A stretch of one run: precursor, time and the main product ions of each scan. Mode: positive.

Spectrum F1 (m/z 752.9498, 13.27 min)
519.996 | 41
540.007 | 31
582.015 | 22
602.013 | 37
709.928 | 31
711.920 | 27
713.911 | 24
727.917 | 20
729.928 | 100
730.934 | 21

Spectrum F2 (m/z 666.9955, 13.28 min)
129.957 | 4
393.971 | 4
415.972 | 6
477.981 | 5
538.007 | 5
540.001 | 10
602.011 | 6
622.027 | 100
623.029 | 20
658.980 | 4

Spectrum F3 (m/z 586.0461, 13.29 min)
213.022 | 12
243.958 | 12
269.996 | 12
305.064 | 12
410.087 | 17
475.998 | 13
485.827 | 13
558.013 | 100
559.017 | 12
560.087 | 12

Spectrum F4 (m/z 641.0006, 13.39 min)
209.943 | 12
273.999 | 13
313.200 | 12
320.090 | 11
413.096 | 11
483.708 | 11
488.081 | 11
551.829 | 14
602.020 | 100
622.163 | 11

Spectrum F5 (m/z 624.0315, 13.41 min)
393.969 | 3
415.970 | 2
455.984 | 2
475.992 | 3
477.987 | 4
540.005 | 11
558.015 | 4
622.029 | 100
624.031 | 2

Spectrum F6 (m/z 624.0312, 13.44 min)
393.969 | 3
455.985 | 3
475.993 | 2
477.988 | 4
540.004 | 11
558.014 | 4
622.029 | 100
624.031 | 3

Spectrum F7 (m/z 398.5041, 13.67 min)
115.959 | 100
116.958 | 16
133.968 | 44
243.938 | 16
247.930 | 24
267.941 | 16
316.983 | 24
334.938 | 19
353.956 | 17
393.968 | 38

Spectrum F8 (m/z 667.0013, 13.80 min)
227.172 | 7
296.210 | 7
395.963 | 9
475.993 | 7
477.983 | 8
540.003 | 14
622.029 | 100
622.155 | 8
623.030 | 13
624.031 | 6

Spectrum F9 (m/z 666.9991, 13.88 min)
352.942 | 7
393.965 | 14
455.981 | 11
456.077 | 9
463.085 | 8
528.848 | 7
602.014 | 10
603.739 | 8
622.026 | 100
623.024 | 10

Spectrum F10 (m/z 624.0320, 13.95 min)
393.970 | 3
413.975 | 2
415.971 | 2
455.985 | 3
475.992 | 3
477.988 | 5
540.005 | 12
558.015 | 5
622.029 | 100
624.032 | 3

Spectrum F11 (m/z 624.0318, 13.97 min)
393.969 | 3
413.975 | 2
455.986 | 2
475.992 | 3
477.988 | 4
540.005 | 12
558.016 | 4
622.029 | 100

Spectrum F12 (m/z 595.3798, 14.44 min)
114.024 | 9
203.020 | 9
207.022 | 9
241.218 | 9
287.948 | 9
301.071 | 10
422.980 | 9
449.139 | 10
502.739 | 9
595.382 | 100

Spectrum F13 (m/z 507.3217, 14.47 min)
176.977 | 9
184.070 | 10
209.099 | 9
227.128 | 10
248.106 | 11
304.780 | 11
345.236 | 10
346.722 | 9
376.776 | 10
507.321 | 100

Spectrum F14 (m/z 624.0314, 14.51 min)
331.953 | 3
393.968 | 3
413.975 | 2
415.972 | 2
455.985 | 3
475.992 | 4
477.989 | 6
540.005 | 13
558.015 | 5
622.029 | 100

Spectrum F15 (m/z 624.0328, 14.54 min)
393.970 | 3
413.975 | 2
455.987 | 4
475.992 | 3
477.988 | 5
540.005 | 13
558.015 | 5
622.029 | 100
624.032 | 3

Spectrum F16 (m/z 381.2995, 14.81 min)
211.024 | 63
212.239 | 65
214.254 | 85
271.127 | 47
299.207 | 46
303.302 | 54
305.213 | 59
321.322 | 53
337.150 | 44
381.301 | 100

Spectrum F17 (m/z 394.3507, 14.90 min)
134.097 | 18
170.997 | 21
173.013 | 18
174.988 | 13
176.992 | 14
189.008 | 15
201.023 | 15
229.170 | 15
331.177 | 24
394.350 | 100

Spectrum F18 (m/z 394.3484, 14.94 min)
134.097 | 17
135.100 | 3
159.001 | 3
184.987 | 4
186.984 | 3
201.041 | 3
313.168 | 5
322.256 | 5
323.257 | 4
394.349 | 100

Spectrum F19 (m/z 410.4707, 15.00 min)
159.003 | 12
184.071 | 11
199.000 | 15
212.235 | 11
215.004 | 9
227.141 | 9
242.287 | 23
280.095 | 9
304.143 | 9
410.474 | 100

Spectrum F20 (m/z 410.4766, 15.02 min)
151.149 | 9
152.008 | 10
184.076 | 16
185.992 | 9
199.038 | 11
214.255 | 10
242.286 | 12
243.088 | 9
371.223 | 9
410.478 | 100

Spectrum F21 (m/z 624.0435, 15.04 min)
331.958 | 2
393.977 | 4
413.982 | 3
455.994 | 3
476.002 | 3
477.999 | 5
540.015 | 13
558.025 | 4
622.040 | 100
624.042 | 2

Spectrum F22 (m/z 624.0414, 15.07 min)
331.957 | 2
393.975 | 4
415.976 | 3
455.991 | 3
475.999 | 3
477.994 | 6
540.012 | 14
558.021 | 5
622.037 | 100
624.042 | 2

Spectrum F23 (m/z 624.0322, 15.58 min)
393.970 | 4
413.975 | 3
415.971 | 2
455.984 | 3
475.994 | 3
477.989 | 6
540.005 | 15
558.015 | 5
622.029 | 100
624.034 | 2

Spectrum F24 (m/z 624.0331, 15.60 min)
393.970 | 3
413.976 | 2
455.986 | 3
475.993 | 4
477.988 | 6
540.005 | 13
558.015 | 5
622.029 | 100
624.034 | 2

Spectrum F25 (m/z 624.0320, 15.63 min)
393.969 | 5
413.973 | 3
455.986 | 3
475.992 | 4
477.988 | 7
540.005 | 13
541.006 | 3
558.016 | 5
622.029 | 100
624.032 | 3

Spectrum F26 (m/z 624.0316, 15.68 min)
393.969 | 4
413.976 | 2
415.970 | 3
455.987 | 2
475.993 | 3
477.988 | 5
540.005 | 13
558.016 | 4
622.029 | 100
624.033 | 3

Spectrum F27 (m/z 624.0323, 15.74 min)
393.971 | 2
413.977 | 2
415.970 | 3
455.986 | 3
475.994 | 3
477.988 | 6
540.005 | 14
558.014 | 4
622.029 | 100
624.032 | 2

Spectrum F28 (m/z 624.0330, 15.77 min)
393.970 | 3
413.975 | 2
455.986 | 3
475.992 | 3
477.988 | 6
540.006 | 15
541.009 | 2
558.015 | 4
622.029 | 100
624.032 | 2

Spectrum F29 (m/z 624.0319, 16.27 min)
393.969 | 4
413.975 | 2
455.984 | 3
475.992 | 3
477.987 | 5
540.004 | 14
558.014 | 4
622.028 | 100
624.031 | 2

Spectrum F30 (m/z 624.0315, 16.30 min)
393.969 | 3
455.987 | 2
475.991 | 3
477.987 | 5
540.004 | 12
558.015 | 4
622.028 | 100

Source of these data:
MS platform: maXis
Method: aqueous extract, maXis
Run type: blank
Project: Human dataset
